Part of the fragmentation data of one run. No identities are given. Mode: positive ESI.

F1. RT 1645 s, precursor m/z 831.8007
[523.5410]=0.083,
[524.5326]=0.245,
[525.5161]=0.235,
[570.6678]=0.258,
[571.6582]=0.945,
[572.5784]=1.000,
[575.5018]=0.048,
[814.8317]=0.080

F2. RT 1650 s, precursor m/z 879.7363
[575.5335]=0.079,
[577.5411]=0.100,
[578.5505]=0.045,
[579.5471]=0.050,
[580.5624]=0.039,
[597.5289]=0.756,
[599.5131]=0.666,
[601.5381]=0.090,
[603.5709]=0.031,
[604.5636]=0.048,
[605.5500]=0.044,
[623.5172]=1.000,
[625.5328]=0.032,
[861.7849]=0.041

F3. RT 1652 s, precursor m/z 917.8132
[309.3138]=0.177,
[328.3214]=0.127,
[377.2799]=0.144,
[462.5084]=0.113,
[470.4486]=0.137,
[471.2399]=0.149,
[569.3690]=0.209,
[571.7140]=0.108,
[575.6011]=0.190,
[577.6213]=0.158,
[601.7054]=0.224,
[611.7866]=0.231,
[613.6948]=0.557,
[614.6924]=0.153,
[615.6286]=0.224,
[621.5726]=0.295,
[623.5874]=0.287,
[633.6407]=0.111,
[635.6757]=1.000,
[636.6351]=0.208,
[638.7452]=0.113,
[647.5655]=0.966,
[648.6567]=0.217,
[661.6212]=0.298,
[858.1144]=0.154,
[900.0955]=0.542,
[900.8957]=0.172,
[908.3609]=0.162

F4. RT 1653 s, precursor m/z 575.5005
[121.0749]=0.071,
[123.0696]=0.077,
[133.0593]=0.064,
[135.0447]=0.122,
[137.0771]=0.090,
[147.0698]=0.076,
[149.0764]=0.122,
[151.0807]=0.056,
[161.0533]=0.100,
[163.1203]=0.161,
[165.1055]=0.057,
[175.0987]=0.114,
[177.1147]=0.079,
[189.0909]=0.070,
[221.1411]=0.070,
[237.1556]=0.074,
[239.1589]=0.390,
[245.1846]=0.311,
[263.1807]=0.743,
[265.2210]=0.067,
[301.2189]=0.092,
[313.2271]=0.518,
[319.2336]=1.000,
[335.2354]=0.070,
[339.2635]=0.137,
[483.4071]=0.057,
[501.4456]=0.208,
[575.4973]=0.557

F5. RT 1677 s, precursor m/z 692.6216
[216.2357]=0.038,
[369.2951]=0.609,
[370.3549]=1.000,
[371.3262]=0.339,
[505.4916]=0.030,
[674.9914]=0.182,
[675.7032]=0.508,
[676.4797]=0.032

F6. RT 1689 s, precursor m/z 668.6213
[243.2549]=0.031,
[369.3742]=0.421,
[370.3456]=1.000,
[371.3698]=0.657,
[651.7137]=0.109

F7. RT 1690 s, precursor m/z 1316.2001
[1257.8584]=0.084,
[1298.4590]=0.315,
[1299.2961]=1.000

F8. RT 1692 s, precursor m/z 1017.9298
[243.2612]=0.037,
[259.2618]=0.031,
[369.3335]=1.000,
[493.4990]=0.084,
[565.5323]=0.071,
[647.6276]=0.240,
[649.6496]=0.528,
[729.6970]=0.034

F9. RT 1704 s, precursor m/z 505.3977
[251.7666]=0.065,
[267.1741]=0.034,
[461.6943]=0.049,
[487.5684]=0.080,
[488.4658]=0.157,
[496.8234]=1.000,
[497.4603]=0.411

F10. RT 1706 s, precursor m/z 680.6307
[369.3919]=0.243,
[383.3358]=1.000,
[397.3059]=0.030,
[398.4402]=0.046,
[549.2261]=0.036,
[607.4041]=0.057,
[622.6902]=0.044,
[662.5565]=0.119,
[663.5981]=0.338,
[673.0839]=0.033

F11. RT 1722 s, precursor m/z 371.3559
[135.0723]=0.338,
[147.0842]=0.336,
[148.0998]=0.249,
[149.0786]=0.293,
[161.1279]=0.338,
[162.1160]=0.322,
[175.1307]=0.236,
[176.1271]=0.268,
[189.1335]=0.267,
[190.1224]=0.301,
[203.1543]=0.305,
[204.1607]=0.374,
[206.1546]=0.239,
[215.1423]=0.347,
[216.1411]=0.448,
[229.1789]=0.233,
[230.1755]=0.406,
[234.1749]=0.340,
[243.1667]=0.550,
[244.1802]=1.000,
[248.2009]=0.288,
[257.1901]=0.289,
[258.2179]=0.658,
[259.2176]=0.374,
[260.2002]=0.771,
[274.2342]=0.585,
[288.2465]=0.563,
[314.2869]=0.315

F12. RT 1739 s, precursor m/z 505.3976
[445.2792]=0.060,
[447.1875]=0.062,
[469.3986]=0.053,
[487.3560]=0.111,
[488.4892]=0.051,
[489.3491]=0.035,
[496.8133]=1.000,
[497.4437]=0.273

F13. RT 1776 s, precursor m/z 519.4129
[127.0395]=0.047,
[213.1537]=0.053,
[275.2208]=0.076,
[281.2817]=0.126,
[333.2890]=0.085,
[337.3294]=0.034,
[346.2310]=0.033,
[357.2039]=0.119,
[359.3878]=0.040,
[361.3536]=0.034,
[371.3718]=0.057,
[374.3018]=0.033,
[383.4607]=0.035,
[393.8211]=0.094,
[417.6908]=0.040,
[433.7260]=0.074,
[448.4369]=0.044,
[451.2777]=0.053,
[459.2844]=0.201,
[461.2378]=0.307,
[477.1514]=0.752,
[478.1630]=0.111,
[483.2728]=0.063,
[500.4236]=0.036,
[501.5579]=1.000,
[502.4413]=0.299,
[503.1898]=0.058,
[511.6613]=0.056

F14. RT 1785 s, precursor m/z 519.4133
[150.1368]=0.094,
[242.9143]=0.094,
[277.2197]=0.070,
[295.2188]=0.111,
[311.2400]=0.114,
[336.2255]=0.225,
[355.2765]=0.073,
[357.2578]=0.196,
[390.4160]=0.072,
[393.1306]=0.250,
[401.2836]=0.364,
[402.9673]=0.124,
[418.1503]=0.071,
[420.6541]=0.163,
[423.8413]=0.141,
[434.2750]=0.264,
[439.3392]=0.076,
[451.2017]=0.186,
[459.2547]=0.328,
[461.2631]=0.729,
[474.5216]=0.093,
[477.1085]=1.000,
[493.9350]=0.148,
[501.4897]=0.797,
[502.4648]=0.283,
[507.8575]=0.078,
[510.7217]=0.085,
[511.6164]=0.091

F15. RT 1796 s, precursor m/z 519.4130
[265.2426]=0.104,
[280.1991]=0.096,
[343.2737]=0.089,
[376.0162]=0.122,
[377.0572]=0.131,
[385.0146]=0.070,
[389.3161]=0.112,
[395.4637]=0.082,
[398.3006]=0.077,
[401.1678]=0.119,
[403.0681]=0.148,
[404.7211]=0.096,
[434.1956]=0.130,
[438.3194]=0.081,
[443.2272]=0.106,
[444.3575]=0.094,
[450.9321]=0.087,
[458.8808]=0.108,
[461.1325]=0.621,
[477.1268]=0.713,
[478.5241]=0.303,
[480.3976]=0.099,
[481.5110]=0.082,
[483.2473]=0.079,
[501.5020]=1.000,
[502.5212]=0.135,
[503.2210]=0.096,
[513.8825]=0.110

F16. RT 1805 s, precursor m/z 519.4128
[278.2980]=0.095,
[280.3502]=0.263,
[281.2536]=0.128,
[333.3564]=0.127,
[357.2888]=0.158,
[358.2773]=0.091,
[371.2601]=0.086,
[393.0424]=0.399,
[394.0255]=0.193,
[401.1952]=0.086,
[402.4077]=0.102,
[408.9759]=0.139,
[415.9535]=0.085,
[434.1253]=0.381,
[436.9569]=0.078,
[447.3580]=0.080,
[451.3662]=0.370,
[459.1553]=0.157,
[460.4495]=0.197,
[461.2898]=0.681,
[463.3508]=0.117,
[477.1743]=0.917,
[478.2638]=0.164,
[501.4220]=1.000,
[502.5194]=0.268,
[503.4285]=0.104,
[508.2160]=0.134,
[510.9027]=0.116

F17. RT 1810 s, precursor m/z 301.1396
[125.0942]=0.038,
[129.0554]=0.040,
[153.0898]=0.061,
[163.9062]=0.043,
[170.9580]=0.278,
[172.1206]=0.065,
[187.2008]=0.073,
[189.0104]=0.045,
[213.2496]=0.048,
[217.2177]=0.055,
[219.0824]=0.255,
[225.0759]=0.036,
[226.9851]=0.190,
[228.2607]=0.051,
[231.2173]=0.047,
[240.2281]=0.450,
[241.1431]=0.428,
[241.9624]=0.102,
[243.2267]=0.095,
[244.2720]=0.101,
[245.0895]=1.000,
[255.2708]=0.209,
[257.1854]=0.045,
[258.0894]=0.036,
[259.0258]=0.074,
[269.1806]=0.040,
[283.1410]=0.551,
[284.1931]=0.273

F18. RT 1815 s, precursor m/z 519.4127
[167.0770]=0.066,
[191.0861]=0.065,
[262.2006]=0.070,
[280.2123]=0.282,
[281.3302]=0.296,
[313.1651]=0.068,
[332.2128]=0.087,
[351.2467]=0.094,
[384.7744]=0.142,
[392.8996]=0.145,
[393.9595]=0.072,
[401.2566]=0.099,
[403.1264]=0.147,
[405.1453]=0.069,
[434.0599]=0.166,
[441.1087]=0.069,
[451.1288]=0.270,
[457.5075]=0.101,
[459.1148]=0.258,
[461.1808]=0.604,
[477.0215]=0.990,
[478.2113]=0.146,
[483.3512]=0.066,
[500.5609]=0.094,
[501.4926]=1.000,
[502.6065]=0.191,
[503.3586]=0.059,
[510.4957]=0.175

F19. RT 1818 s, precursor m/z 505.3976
[227.2120]=0.035,
[371.2635]=0.032,
[414.8185]=0.046,
[420.0116]=0.065,
[420.8571]=0.079,
[423.2321]=0.030,
[437.3293]=0.060,
[445.4884]=0.074,
[447.2738]=0.195,
[463.1922]=0.072,
[467.2965]=0.049,
[487.3993]=0.109,
[496.8658]=1.000,
[497.4969]=0.440

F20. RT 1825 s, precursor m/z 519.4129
[229.9099]=0.128,
[262.3167]=0.190,
[265.1741]=0.135,
[281.3356]=0.249,
[296.6755]=0.084,
[339.4068]=0.186,
[357.2769]=0.092,
[384.1864]=0.269,
[392.8348]=0.148,
[402.1925]=0.107,
[417.1909]=0.090,
[424.0265]=0.130,
[433.9326]=0.355,
[435.0904]=0.311,
[437.2097]=0.236,
[451.1328]=0.576,
[452.1919]=0.161,
[459.3761]=0.581,
[460.5454]=0.266,
[461.2878]=0.446,
[477.1987]=1.000,
[478.1913]=0.128,
[483.3605]=0.091,
[484.3418]=0.115,
[501.6015]=0.864,
[502.3963]=0.463,
[503.4416]=0.160,
[510.9735]=0.185

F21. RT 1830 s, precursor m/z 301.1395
[86.1001]=0.104,
[138.9847]=0.032,
[147.8595]=0.057,
[159.1557]=0.053,
[171.0269]=0.082,
[172.9788]=0.037,
[174.1781]=0.054,
[178.9893]=0.052,
[189.1425]=0.193,
[213.2014]=0.047,
[214.9342]=0.035,
[216.0826]=0.070,
[218.2177]=0.033,
[219.1959]=0.202,
[229.2711]=0.032,
[232.9371]=0.105,
[240.2790]=0.466,
[241.0583]=0.317,
[243.1793]=0.239,
[244.2413]=0.075,
[245.1689]=1.000,
[255.1039]=0.200,
[257.0468]=0.128,
[259.2169]=0.096,
[260.2243]=0.040,
[265.2218]=0.073,
[283.2498]=0.582,
[284.2904]=0.264

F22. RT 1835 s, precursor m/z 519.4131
[225.2258]=0.124,
[243.2581]=0.117,
[265.1681]=0.203,
[280.1667]=0.188,
[329.2538]=0.123,
[360.4073]=0.203,
[365.2124]=0.157,
[388.1659]=0.133,
[391.0320]=0.109,
[393.0312]=0.402,
[401.2262]=0.141,
[403.0583]=0.140,
[414.2408]=0.115,
[415.4277]=0.170,
[419.4775]=0.166,
[425.1338]=0.140,
[434.0367]=0.196,
[437.3425]=0.101,
[445.3804]=0.149,
[449.8217]=0.098,
[451.0508]=0.299,
[459.1288]=0.288,
[461.0305]=1.000,
[477.0822]=0.800,
[478.2399]=0.260,
[500.5933]=0.110,
[501.5209]=0.857,
[510.7045]=0.388

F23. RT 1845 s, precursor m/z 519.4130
[164.9300]=0.066,
[243.2078]=0.179,
[262.1606]=0.111,
[281.3214]=0.139,
[287.1797]=0.140,
[355.9190]=0.083,
[357.1042]=0.120,
[370.0894]=0.074,
[385.3010]=0.084,
[393.3803]=0.067,
[401.2088]=0.119,
[403.1535]=0.069,
[404.7873]=0.120,
[423.2701]=0.086,
[433.4300]=0.067,
[434.0565]=0.102,
[435.2500]=0.204,
[437.1239]=0.182,
[449.9889]=0.144,
[451.0806]=0.565,
[455.1156]=0.071,
[459.2048]=0.137,
[460.2889]=0.112,
[461.2343]=0.230,
[472.1541]=0.106,
[477.1028]=0.643,
[478.2512]=0.206,
[501.3925]=1.000

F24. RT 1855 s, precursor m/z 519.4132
[280.2573]=0.437,
[353.1822]=0.112,
[355.2286]=0.071,
[357.2447]=0.158,
[371.2720]=0.166,
[384.4061]=0.067,
[389.2047]=0.076,
[393.3427]=0.064,
[394.0500]=0.073,
[401.0864]=0.103,
[403.0698]=0.162,
[434.1020]=0.215,
[437.1363]=0.210,
[446.1976]=0.060,
[451.2021]=0.839,
[451.9347]=0.133,
[459.1543]=0.090,
[460.8207]=0.442,
[462.2936]=0.090,
[463.3510]=0.077,
[465.5140]=0.062,
[475.4833]=0.086,
[477.1783]=0.829,
[478.1963]=0.068,
[491.5023]=0.208,
[497.8546]=0.063,
[501.3892]=1.000,
[502.3556]=0.198

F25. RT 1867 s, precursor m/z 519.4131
[182.9439]=0.150,
[193.1534]=0.179,
[241.0474]=0.109,
[243.1942]=0.134,
[269.0836]=0.118,
[281.3334]=0.164,
[301.2590]=0.214,
[357.1660]=0.243,
[358.3010]=0.178,
[433.9459]=0.241,
[435.2357]=0.126,
[437.0907]=0.602,
[437.7383]=0.111,
[441.0994]=0.161,
[445.2066]=0.205,
[451.1657]=1.000,
[451.9291]=0.150,
[460.2912]=0.182,
[461.2765]=0.945,
[477.1049]=0.944,
[483.2805]=0.270,
[492.2455]=0.235,
[497.1642]=0.222,
[501.4236]=0.915,
[502.3468]=0.309,
[504.1152]=0.127,
[510.4286]=0.149,
[519.4174]=0.817

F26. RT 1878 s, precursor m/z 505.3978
[178.1840]=0.039,
[243.2673]=0.066,
[256.2510]=0.040,
[283.3233]=0.054,
[362.1880]=0.031,
[369.2255]=0.058,
[376.2400]=0.031,
[393.2091]=0.039,
[398.9115]=0.034,
[420.0933]=0.073,
[421.2878]=0.054,
[423.2754]=0.047,
[436.8865]=0.032,
[447.3110]=0.170,
[463.1573]=0.122,
[469.3115]=0.036,
[487.3429]=0.209,
[496.8361]=1.000,
[497.4982]=0.439

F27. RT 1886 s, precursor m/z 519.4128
[281.2695]=0.142,
[283.1836]=0.080,
[289.0673]=0.107,
[352.2275]=0.102,
[379.0903]=0.086,
[384.2018]=0.157,
[392.8200]=0.101,
[399.8399]=0.077,
[401.1202]=0.183,
[403.3254]=0.140,
[407.3205]=0.094,
[416.0062]=0.062,
[433.8967]=0.329,
[435.0669]=0.217,
[437.2104]=0.563,
[438.0457]=0.183,
[451.1523]=0.559,
[452.0151]=0.120,
[459.2189]=0.138,
[460.1218]=0.074,
[461.0063]=0.524,
[462.0338]=0.122,
[475.4794]=0.109,
[477.2369]=0.760,
[483.3511]=0.086,
[501.5396]=1.000,
[502.4435]=0.169,
[510.8510]=0.233

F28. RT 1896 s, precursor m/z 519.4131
[214.8528]=0.094,
[241.2638]=0.107,
[252.0380]=0.073,
[280.2835]=0.094,
[281.2690]=0.220,
[330.8936]=0.084,
[353.2134]=0.092,
[355.4169]=0.083,
[369.1666]=0.086,
[384.3047]=0.086,
[385.2474]=0.098,
[392.7371]=0.125,
[401.2472]=0.176,
[403.1766]=0.128,
[405.2878]=0.110,
[424.0922]=0.111,
[434.2793]=0.088,
[435.2805]=0.132,
[437.1398]=0.172,
[451.0384]=1.000,
[452.0463]=0.194,
[459.1144]=0.135,
[461.1924]=0.585,
[462.1784]=0.094,
[477.1011]=0.461,
[478.2338]=0.223,
[500.3705]=0.089,
[501.5597]=0.681

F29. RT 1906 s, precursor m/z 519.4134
[203.1971]=0.066,
[243.2514]=0.089,
[333.3916]=0.086,
[357.2907]=0.090,
[383.0946]=0.068,
[403.1651]=0.099,
[407.3746]=0.063,
[415.1974]=0.066,
[433.7224]=0.105,
[434.4329]=0.146,
[435.2570]=0.256,
[437.2636]=0.338,
[438.1034]=0.070,
[450.1671]=0.104,
[451.2028]=1.000,
[452.4681]=0.116,
[459.3172]=0.136,
[460.2421]=0.089,
[461.1811]=0.440,
[473.4447]=0.075,
[477.1587]=0.742,
[478.3321]=0.093,
[483.4250]=0.067,
[500.5366]=0.128,
[501.4752]=0.759,
[502.3374]=0.253,
[510.3803]=0.289,
[511.1030]=0.153

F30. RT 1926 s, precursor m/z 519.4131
[171.9173]=0.080,
[281.2888]=0.185,
[333.4105]=0.073,
[336.0029]=0.067,
[355.0141]=0.161,
[357.2367]=0.061,
[359.1431]=0.128,
[377.3810]=0.090,
[383.0392]=0.073,
[384.3725]=0.062,
[391.2184]=0.085,
[392.9276]=0.139,
[412.9547]=0.073,
[431.4487]=0.066,
[433.2352]=0.067,
[434.2438]=0.179,
[437.2310]=0.227,
[443.3520]=0.097,
[451.1595]=0.545,
[451.9267]=0.155,
[459.2504]=0.191,
[461.0398]=0.626,
[471.9122]=0.073,
[477.1810]=0.436,
[478.1597]=0.071,
[500.5234]=0.116,
[501.5477]=1.000,
[510.7989]=0.069

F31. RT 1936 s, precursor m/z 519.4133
[203.1956]=0.088,
[263.2942]=0.121,
[280.3448]=0.112,
[301.2691]=0.105,
[369.0126]=0.251,
[378.2880]=0.086,
[403.3195]=0.216,
[415.1824]=0.112,
[426.2872]=0.088,
[430.8277]=0.161,
[434.2218]=0.181,
[435.3866]=0.083,
[437.1558]=0.682,
[438.2495]=0.097,
[451.2555]=0.934,
[452.1202]=0.323,
[459.1991]=0.291,
[460.3038]=0.143,
[461.2025]=0.736,
[462.4509]=0.219,
[463.4641]=0.169,
[475.2004]=0.102,
[477.2827]=1.000,
[478.3923]=0.182,
[484.4297]=0.118,
[500.8284]=0.234,
[502.5582]=0.237,
[510.7731]=0.407

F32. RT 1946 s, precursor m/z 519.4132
[280.2758]=0.149,
[281.1947]=0.244,
[315.0591]=0.084,
[357.2683]=0.114,
[383.0604]=0.165,
[392.7581]=0.132,
[402.2974]=0.149,
[405.4257]=0.073,
[413.1332]=0.074,
[415.5040]=0.102,
[429.4917]=0.106,
[432.3473]=0.080,
[434.1134]=0.432,
[435.1349]=0.128,
[437.1689]=0.621,
[438.1779]=0.137,
[443.6824]=0.079,
[451.1933]=1.000,
[452.2407]=0.117,
[459.0540]=0.238,
[460.9937]=0.396,
[466.2180]=0.097,
[477.0156]=0.813,
[478.1539]=0.125,
[500.8434]=0.205,
[501.4768]=0.818,
[502.3606]=0.277,
[511.1063]=0.269

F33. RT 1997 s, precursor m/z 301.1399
[109.1394]=0.016,
[129.0725]=0.011,
[155.1448]=0.018,
[169.1595]=0.039,
[171.1258]=0.071,
[186.1973]=0.012,
[187.0406]=0.020,
[195.1582]=0.038,
[197.0941]=0.037,
[216.0380]=0.030,
[217.1506]=0.067,
[219.1700]=0.253,
[227.0721]=0.034,
[233.1193]=0.103,
[237.1960]=0.027,
[240.2774]=0.143,
[241.1787]=0.045,
[242.2596]=0.068,
[243.0927]=0.013,
[245.0931]=0.331,
[255.0959]=0.143,
[257.1128]=0.090,
[257.7734]=0.034,
[259.1169]=0.075,
[273.2620]=0.092,
[283.1498]=0.305,
[284.1516]=0.065,
[301.1360]=1.000

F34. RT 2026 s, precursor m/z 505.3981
[229.8088]=0.037,
[364.9744]=0.038,
[370.4355]=0.039,
[420.3702]=0.036,
[423.1892]=0.066,
[437.1142]=0.076,
[445.3665]=0.074,
[447.1659]=0.150,
[463.1470]=0.043,
[486.4257]=0.034,
[487.5175]=0.074,
[496.8362]=1.000,
[497.4759]=0.273

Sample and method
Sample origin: Homo sapiens
Acquired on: LTQ Velos ETD
Clinical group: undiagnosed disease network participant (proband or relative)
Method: LC-MS/MS lipidomics positive mode
Material: blood plasma
Project: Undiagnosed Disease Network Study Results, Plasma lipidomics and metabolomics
